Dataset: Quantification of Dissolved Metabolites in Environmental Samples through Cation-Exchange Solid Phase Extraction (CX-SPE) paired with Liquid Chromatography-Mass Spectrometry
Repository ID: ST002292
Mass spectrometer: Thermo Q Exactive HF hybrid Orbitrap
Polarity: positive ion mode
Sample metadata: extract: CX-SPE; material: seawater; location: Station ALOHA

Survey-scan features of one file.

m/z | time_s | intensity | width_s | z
84.045 | 439 | 2.5e4 | 8 | -
564.259 | 439 | 2.5e4 | 14 | -
313.996 | 439 | 2.2e4 | 9 | -
344.228 | 439 | 2.1e4 | 9 | -
220.133 | 439 | 2.1e4 | 16 | -
154.086 | 439 | 1.9e4 | 14 | -
247.136 | 440 | 2.7e4 | 12 | -
460.269 | 440 | 2.6e4 | 14 | -
174.113 | 440 | 2.3e4 | 35 | -
280.155 | 440 | 2.0e4 | 14 | -
200.128 | 440 | 1.8e4 | 7 | -
229.126 | 441 | 3.0e4 | 15 | -
84.081 | 441 | 2.9e4 | 130 | -
116.052 | 442 | 5.6e4 | 10 | -
100.087 | 442 | 2.4e4 | 6 | -
197.092 | 442 | 2.2e4 | 15 | -
406.203 | 442 | 2.2e4 | 14 | -
139.030 | 443 | 9.3e4 | 11 | -
350.118 | 443 | 5.4e4 | 10 | -
328.136 | 443 | 3.8e4 | 12 | -
145.097 | 443 | 3.5e4 | 21 | -
714.211 | 443 | 2.4e4 | 15 | -
235.108 | 443 | 2.3e4 | 14 | -
112.051 | 444 | 8.8e4 | 17 | -
396.169 | 444 | 4.8e4 | 75 | -
233.089 | 444 | 3.8e4 | 6 | -
134.071 | 444 | 2.7e4 | 25 | -
252.123 | 444 | 2.5e4 | 24 | -
108.045 | 444 | 2.0e4 | 8 | -
233.915 | 444 | 1.9e4 | 7 | -
128.071 | 444 | 8.5e4 | 27 | -
137.107 | 444 | 2.5e4 | 19 | -
422.203 | 444 | 2.5e4 | 57 | -
170.097 | 444 | 1.9e4 | 8 | -
134.102 | 445 | 4.3e4 | 13 | -
164.092 | 445 | 4.0e4 | 21 | -
240.123 | 445 | 2.6e4 | 9 | -
245.150 | 445 | 2.5e4 | 7 | -
123.081 | 445 | 2.4e4 | 43 | -
284.197 | 445 | 2.4e4 | 6 | -
93.034 | 445 | 2.3e4 | 16 | -
244.118 | 445 | 2.1e4 | 27 | -
136.022 | 446 | 7.4e4 | 4 | -
232.062 | 446 | 5.5e4 | 103 | -
111.044 | 446 | 4.3e4 | 31 | -
251.223 | 446 | 3.2e4 | 24 | -
98.091 | 446 | 3.1e4 | 17 | -
150.113 | 446 | 2.7e4 | 19 | -
658.250 | 446 | 2.7e4 | 26 | -
107.071 | 446 | 2.3e4 | 11 | -
82.946 | 446 | 1.8e4 | 11 | -
162.113 | 447 | 1.1e5 | 17 | -
152.071 | 447 | 8.9e4 | 29 | -
119.053 | 447 | 3.5e4 | 12 | -
616.264 | 447 | 2.8e4 | 58 | -
453.190 | 447 | 2.6e4 | 31 | -
345.181 | 447 | 2.0e4 | 10 | -
656.253 | 448 | 1.6e5 | 85 | -
551.210 | 448 | 3.8e4 | 19 | -
216.095 | 448 | 3.3e4 | 16 | -
244.177 | 448 | 2.6e4 | 22 | -
98.061 | 448 | 2.5e4 | 6 | -
139.018 | 448 | 2.5e4 | 15 | -
137.071 | 448 | 2.4e4 | 20 | -
82.066 | 448 | 2.2e4 | 7 | -
105.045 | 449 | 1.0e5 | 4 | -
222.149 | 449 | 3.4e4 | 18 | -
331.202 | 449 | 3.2e4 | 16 | -
68.050 | 449 | 2.7e4 | 18 | -
143.154 | 449 | 2.0e4 | 6 | -
250.107 | 450 | 2.9e4 | 19 | -
114.067 | 450 | 2.2e4 | 15 | -
126.086 | 451 | 1.9e4 | 14 | -
85.040 | 452 | 4.2e4 | 17 | -
678.996 | 452 | 3.2e4 | 25 | -
163.087 | 452 | 2.6e4 | 15 | -
313.144 | 452 | 2.3e4 | 7 | -
91.042 | 452 | 2.2e4 | 13 | -
166.975 | 453 | 8.1e4 | 138 | -
236.081 | 453 | 5.2e4 | 39 | -
657.255 | 453 | 4.7e4 | 79 | -
227.315 | 453 | 4.2e4 | 25 | -
226.122 | 453 | 3.6e4 | 61 | -
167.093 | 453 | 2.8e4 | 13 | -
352.047 | 453 | 2.2e4 | 7 | -
405.200 | 454 | 1.3e5 | 138 | -
550.709 | 454 | 7.9e4 | 29 | 2
146.081 | 454 | 6.6e4 | 22 | -
123.056 | 454 | 4.3e4 | 38 | -
275.278 | 454 | 3.3e4 | 21 | -
239.026 | 454 | 3.1e4 | 15 | -
340.619 | 454 | 2.9e4 | 19 | -
371.092 | 454 | 2.8e4 | 32 | -
163.076 | 454 | 2.7e4 | 27 | -
95.050 | 454 | 2.7e4 | 10 | -
222.113 | 454 | 2.6e4 | 6 | -
372.961 | 454 | 2.5e4 | 9 | -
154.086 | 454 | 2.3e4 | 7 | -
312.144 | 454 | 2.0e4 | 15 | -
140.034 | 455 | 6.9e4 | 13 | -
193.095 | 455 | 6.3e4 | 107 | -
109.040 | 455 | 5.6e4 | 18 | -
551.709 | 455 | 4.7e4 | 8 | -
211.297 | 455 | 4.5e4 | 29 | -
275.104 | 455 | 3.8e4 | 27 | -
368.601 | 455 | 3.7e4 | 26 | -
144.928 | 455 | 3.3e4 | 29 | -
235.074 | 455 | 3.1e4 | 13 | -
659.288 | 455 | 3.0e4 | 10 | -
282.134 | 455 | 2.9e4 | 38 | -
156.102 | 455 | 1.9e4 | 6 | -
100.937 | 456 | 1.1e5 | 16 | -
105.045 | 456 | 9.6e4 | 9 | -
180.382 | 456 | 9.1e4 | 11 | -
181.644 | 456 | 8.5e4 | 11 | -
136.022 | 456 | 6.4e4 | 21 | -
579.688 | 456 | 5.0e4 | 22 | -
135.011 | 456 | 4.1e4 | 10 | -
202.993 | 456 | 3.8e4 | 12 | -
456.156 | 456 | 3.6e4 | 7 | -
158.118 | 456 | 3.5e4 | 84 | -
226.108 | 456 | 3.4e4 | 89 | -
145.986 | 456 | 3.0e4 | 79 | -
466.991 | 456 | 2.4e4 | 9 | -
108.927 | 456 | 2.0e4 | 6 | -
179.005 | 456 | 1.4e5 | 16 | -
165.988 | 456 | 1.4e5 | 17 | -
615.262 | 456 | 9.5e4 | 109 | -
127.050 | 456 | 9.1e4 | 19 | -
489.045 | 456 | 6.4e4 | 18 | -
136.994 | 456 | 6.3e4 | 17 | -
505.121 | 456 | 5.3e4 | 23 | -
202.108 | 456 | 4.3e4 | 40 | -
138.066 | 456 | 3.9e4 | 41 | -
196.097 | 456 | 3.4e4 | 51 | -
178.986 | 456 | 3.2e4 | 32 | -
406.203 | 456 | 2.8e4 | 18 | -
115.948 | 457 | 1.1e5 | 16 | -
150.965 | 457 | 6.9e4 | 14 | -
104.969 | 457 | 5.3e4 | 19 | -
163.001 | 457 | 5.3e4 | 17 | -
90.916 | 457 | 5.0e4 | 15 | -
180.831 | 457 | 4.1e4 | 13 | -
302.305 | 457 | 2.3e4 | 5 | -
299.160 | 458 | 5.3e4 | 141 | -
504.124 | 458 | 3.9e4 | 37 | -
180.160 | 458 | 3.6e4 | 39 | -
195.113 | 458 | 3.4e4 | 14 | -
169.097 | 458 | 3.3e4 | 43 | -
140.071 | 458 | 3.0e4 | 36 | -
122.060 | 458 | 2.1e4 | 7 | -
578.275 | 459 | 1.6e5 | 132 | -
136.097 | 459 | 7.6e4 | 13 | -
67.042 | 459 | 6.0e4 | 389 | -
210.113 | 459 | 4.1e4 | 26 | -
106.948 | 459 | 4.0e4 | 15 | -
422.203 | 459 | 3.8e4 | 16 | -
606.140 | 459 | 3.7e4 | 7 | -
237.077 | 459 | 2.4e4 | 14 | -
252.138 | 460 | 4.5e4 | 120 | -
227.310 | 460 | 4.2e4 | 25 | -
131.163 | 460 | 3.3e4 | 45 | -
182.049 | 460 | 3.1e4 | 13 | -
167.082 | 460 | 2.9e4 | 57 | -
180.784 | 460 | 2.5e4 | 9 | -
226.211 | 460 | 2.4e4 | 7 | -
394.189 | 460 | 2.1e4 | 13 | -
382.201 | 461 | 2.9e4 | 90 | -
252.123 | 461 | 2.9e4 | 10 | -
180.883 | 461 | 2.8e4 | 6 | -
88.022 | 461 | 2.8e4 | 41 | -
492.238 | 461 | 2.6e4 | 5 | -
399.347 | 461 | 2.5e4 | 18 | -
412.390 | 462 | 1.4e5 | 5 | -
431.287 | 462 | 1.3e5 | 12 | -
373.234 | 462 | 1.3e5 | 9 | -
75.100 | 462 | 1.2e5 | 556 | -
214.126 | 462 | 7.5e4 | 173 | -
246.243 | 462 | 5.0e4 | 21 | -
183.965 | 462 | 4.7e4 | 6 | -
385.197 | 462 | 4.6e4 | 120 | -
722.510 | 462 | 3.8e4 | 49 | -
141.114 | 462 | 3.3e4 | 122 | -
543.658 | 462 | 3.2e4 | 6 | -
175.072 | 462 | 2.9e4 | 7 | -
268.155 | 462 | 2.8e4 | 10 | -
170.118 | 462 | 2.3e4 | 9 | -
475.297 | 462 | 2.2e4 | 4 | -
318.300 | 462 | 2.2e4 | 16 | -
135.092 | 462 | 2.0e4 | 10 | -
105.045 | 463 | 1.0e5 | 6 | -
120.091 | 463 | 5.5e4 | 12 | -
96.081 | 463 | 4.2e4 | 88 | -
96.058 | 463 | 4.1e4 | 18 | -
168.065 | 463 | 3.2e4 | 42 | -
137.107 | 463 | 2.9e4 | 9 | -
279.159 | 463 | 2.7e4 | 44 | -
126.055 | 463 | 2.7e4 | 30 | -
202.180 | 463 | 2.6e4 | 10 | -
366.211 | 463 | 2.6e4 | 8 | -
210.059 | 463 | 2.5e4 | 6 | -
123.998 | 463 | 2.4e4 | 9 | -
222.113 | 463 | 2.2e4 | 29 | -
187.127 | 464 | 1.6e5 | 141 | -
291.112 | 464 | 1.5e5 | 10 | 1
218.970 | 464 | 9.8e4 | 10 | -
185.067 | 464 | 8.7e4 | 15 | -
641.145 | 464 | 6.9e4 | 10 | -
616.264 | 464 | 3.3e4 | 56 | -
124.040 | 464 | 3.2e4 | 61 | -
100.087 | 464 | 3.1e4 | 20 | -
648.699 | 464 | 3.0e4 | 10 | -
113.084 | 464 | 2.1e4 | 5 | -
430.058 | 465 | 1.0e5 | 10 | -
613.246 | 465 | 7.0e4 | 130 | 1
144.077 | 465 | 5.4e4 | 90 | -
579.277 | 465 | 5.1e4 | 67 | -
259.997 | 465 | 4.4e4 | 7 | -
285.181 | 465 | 4.2e4 | 14 | -
355.935 | 465 | 3.4e4 | 50 | -
292.014 | 465 | 3.3e4 | 53 | -
244.118 | 465 | 3.0e4 | 20 | -
113.060 | 465 | 2.9e4 | 41 | -
410.183 | 465 | 2.5e4 | 14 | -
189.020 | 465 | 2.5e4 | 21 | -
429.198 | 465 | 2.1e4 | 9 | -
572.133 | 465 | 2.1e4 | 8 | -
120.056 | 465 | 1.9e4 | 15 | -
62.073 | 466 | 1.0e5 | 14 | -
181.150 | 466 | 5.4e4 | 17 | -
119.083 | 466 | 4.6e4 | 17 | -
142.080 | 466 | 3.9e4 | 20 | -
125.110 | 466 | 3.7e4 | 11 | -
98.985 | 466 | 2.9e4 | 18 | -
156.102 | 466 | 2.2e4 | 11 | -
126.105 | 467 | 1.3e5 | 13 | -
543.156 | 467 | 4.8e4 | 12 | -
107.071 | 467 | 3.0e4 | 19 | -
302.306 | 467 | 2.6e4 | 52 | -
160.080 | 467 | 2.2e4 | 6 | -
149.060 | 467 | 1.7e4 | 8 | -
196.027 | 468 | 5.6e4 | 11 | -
178.058 | 468 | 2.7e4 | 52 | -
198.149 | 468 | 2.6e4 | 5 | -
154.086 | 468 | 2.0e4 | 11 | -
208.133 | 468 | 1.9e4 | 14 | -
379.172 | 468 | 4.4e4 | 35 | -
250.107 | 468 | 3.1e4 | 30 | -
232.044 | 468 | 2.9e4 | 11 | -
124.202 | 468 | 2.7e4 | 8 | -
453.190 | 469 | 2.8e4 | 9 | -
244.134 | 469 | 2.7e4 | 17 | -
78.956 | 469 | 2.6e4 | 57 | -
173.071 | 469 | 2.1e4 | 4 | -
164.107 | 469 | 2.0e4 | 14 | -
261.160 | 470 | 1.9e4 | 8 | -
204.123 | 471 | 1.1e5 | 17 | -
136.062 | 471 | 6.4e4 | 115 | -
245.113 | 471 | 3.0e4 | 20 | -
441.137 | 471 | 3.0e4 | 10 | -
124.459 | 471 | 2.9e4 | 11 | -
123.743 | 471 | 2.9e4 | 11 | -
121.029 | 471 | 2.7e4 | 72 | -
492.238 | 471 | 2.6e4 | 7 | -
298.176 | 471 | 2.6e4 | 105 | -
86.097 | 471 | 2.3e4 | 22 | -
103.956 | 471 | 2.1e4 | 10 | -
89.060 | 471 | 1.9e4 | 8 | -
235.913 | 471 | 1.8e4 | 10 | -
105.045 | 472 | 9.8e4 | 8 | -
133.072 | 472 | 2.5e4 | 11 | -
224.100 | 472 | 2.4e4 | 6 | -
180.109 | 472 | 1.9e4 | 6 | -
237.087 | 473 | 3.1e4 | 19 | -
122.060 | 473 | 2.8e4 | 40 | -
150.113 | 473 | 2.5e4 | 28 | -
237.076 | 473 | 2.4e4 | 17 | -
134.071 | 473 | 2.4e4 | 61 | -
167.154 | 473 | 1.9e4 | 6 | -
551.211 | 474 | 3.4e4 | 34 | -
564.259 | 474 | 2.7e4 | 12 | -
108.081 | 474 | 2.2e4 | 19 | -
240.123 | 474 | 2.2e4 | 30 | -
126.086 | 474 | 2.1e4 | 23 | -
148.112 | 474 | 2.1e4 | 17 | -
140.057 | 474 | 1.9e4 | 7 | -
155.054 | 475 | 7.9e4 | 11 | -
153.066 | 475 | 3.4e4 | 40 | -
183.965 | 475 | 2.3e4 | 7 | -
198.076 | 475 | 2.0e4 | 11 | -
331.202 | 475 | 1.9e4 | 22 | -
226.211 | 475 | 1.8e4 | 14 | -
154.050 | 476 | 5.2e4 | 23 | -
255.044 | 477 | 4.5e4 | 13 | -
102.067 | 477 | 2.5e4 | 17 | -
182.118 | 477 | 1.9e4 | 7 | -
251.223 | 478 | 2.6e4 | 92 | -
352.260 | 478 | 1.9e4 | 7 | -
217.107 | 478 | 1.9e4 | 18 | -
280.155 | 478 | 1.9e4 | 12 | -
105.045 | 479 | 1.0e5 | 12 | -
475.143 | 479 | 4.7e4 | 11 | -
137.046 | 479 | 2.7e4 | 11 | -
235.108 | 479 | 2.7e4 | 29 | -
580.687 | 479 | 2.6e4 | 29 | -
252.123 | 479 | 2.5e4 | 18 | -
474.646 | 479 | 2.4e4 | 37 | -
275.278 | 479 | 2.2e4 | 19 | -
117.103 | 479 | 2.1e4 | 11 | -
394.190 | 479 | 2.0e4 | 8 | -
580.190 | 479 | 1.8e4 | 8 | -
266.139 | 479 | 1.7e4 | 14 | -
212.898 | 480 | 3.8e4 | 73 | -
141.034 | 480 | 3.3e4 | 14 | -
269.035 | 480 | 2.9e4 | 37 | -
170.118 | 480 | 2.1e4 | 8 | -
112.062 | 480 | 1.8e4 | 11 | -
280.121 | 480 | 1.8e4 | 10 | -
101.108 | 480 | 1.7e4 | 15 | -
68.050 | 481 | 2.2e4 | 41 | -
123.081 | 481 | 2.1e4 | 35 | -
91.042 | 481 | 2.0e4 | 13 | -
294.952 | 481 | 1.9e4 | 8 | -
179.118 | 481 | 1.8e4 | 15 | -
180.109 | 481 | 1.8e4 | 20 | -
140.959 | 481 | 1.7e4 | 18 | -
100.051 | 482 | 4.2e4 | 13 | -
504.124 | 482 | 3.1e4 | 38 | -
462.143 | 482 | 2.8e4 | 27 | -
448.164 | 482 | 2.7e4 | 43 | -
196.133 | 482 | 2.4e4 | 19 | -
199.127 | 482 | 2.3e4 | 26 | -
98.091 | 482 | 2.1e4 | 15 | -
614.249 | 482 | 1.8e4 | 10 | -
161.092 | 482 | 1.8e4 | 8 | -
229.118 | 483 | 7.8e4 | 62 | -
138.137 | 483 | 3.5e4 | 14 | -
551.709 | 483 | 2.6e4 | 27 | -
216.096 | 483 | 2.6e4 | 30 | -
312.144 | 483 | 2.2e4 | 22 | -
315.301 | 483 | 2.0e4 | 16 | -
155.082 | 483 | 2.0e4 | 8 | -
233.915 | 483 | 2.0e4 | 23 | -
197.056 | 483 | 1.9e4 | 18 | -
93.138 | 484 | 4.3e4 | 13 | -
244.134 | 484 | 3.0e4 | 7 | -
170.081 | 484 | 2.9e4 | 10 | -
463.136 | 484 | 2.2e4 | 5 | -
158.097 | 484 | 2.2e4 | 8 | -
153.074 | 484 | 2.0e4 | 33 | -
215.088 | 484 | 1.9e4 | 15 | -
397.398 | 484 | 1.8e4 | 10 | -
410.183 | 484 | 1.7e4 | 8 | -
113.084 | 484 | 2.3e4 | 22 | -
185.165 | 484 | 2.1e4 | 9 | -
139.143 | 485 | 1.3e5 | 16 | -
114.067 | 485 | 2.6e4 | 43 | -
200.103 | 485 | 1.8e4 | 15 | -
91.095 | 486 | 3.1e4 | 127 | -
102.055 | 486 | 1.9e4 | 13 | -
114.055 | 486 | 1.9e4 | 21 | -
84.081 | 486 | 1.9e4 | 13 | -
469.704 | 486 | 1.8e4 | 8 | -
412.390 | 487 | 1.1e5 | 4 | -
238.108 | 487 | 2.3e4 | 7 | -
170.093 | 487 | 1.9e4 | 9 | -
146.118 | 487 | 1.7e4 | 19 | -
87.092 | 488 | 1.1e5 | 4 | -
456.156 | 488 | 2.4e4 | 28 | -
189.020 | 488 | 2.4e4 | 21 | -
157.134 | 488 | 2.2e4 | 8 | -
229.199 | 488 | 2.1e4 | 17 | -
564.259 | 488 | 1.8e4 | 10 | -
102.067 | 488 | 1.7e4 | 7 | -
225.087 | 489 | 1.9e4 | 24 | -
278.903 | 489 | 1.8e4 | 11 | -
94.053 | 489 | 1.8e4 | 9 | -
226.108 | 490 | 3.2e4 | 70 | -
92.071 | 491 | 1.9e4 | 22 | -
126.055 | 491 | 1.8e4 | 20 | -
67.030 | 491 | 1.7e4 | 9 | -
158.081 | 492 | 3.5e4 | 131 | -
198.112 | 492 | 1.7e4 | 10 | -
149.014 | 492 | 1.7e4 | 8 | -
121.040 | 493 | 5.5e4 | 13 | -
340.619 | 493 | 3.9e4 | 20 | -
406.204 | 493 | 2.6e4 | 86 | -
399.347 | 493 | 2.4e4 | 37 | -
162.103 | 493 | 2.2e4 | 70 | -
448.194 | 493 | 1.9e4 | 6 | -
371.229 | 493 | 1.9e4 | 15 | -
178.108 | 494 | 1.0e5 | 23 | -
105.045 | 494 | 1.0e5 | 11 | -
474.145 | 494 | 8.0e4 | 13 | -
579.688 | 494 | 4.1e4 | 12 | -
369.102 | 494 | 2.8e4 | 15 | -
157.061 | 494 | 2.7e4 | 21 | -
540.535 | 494 | 1.9e4 | 8 | -
224.100 | 494 | 1.9e4 | 9 | -
427.155 | 494 | 1.8e4 | 13 | -
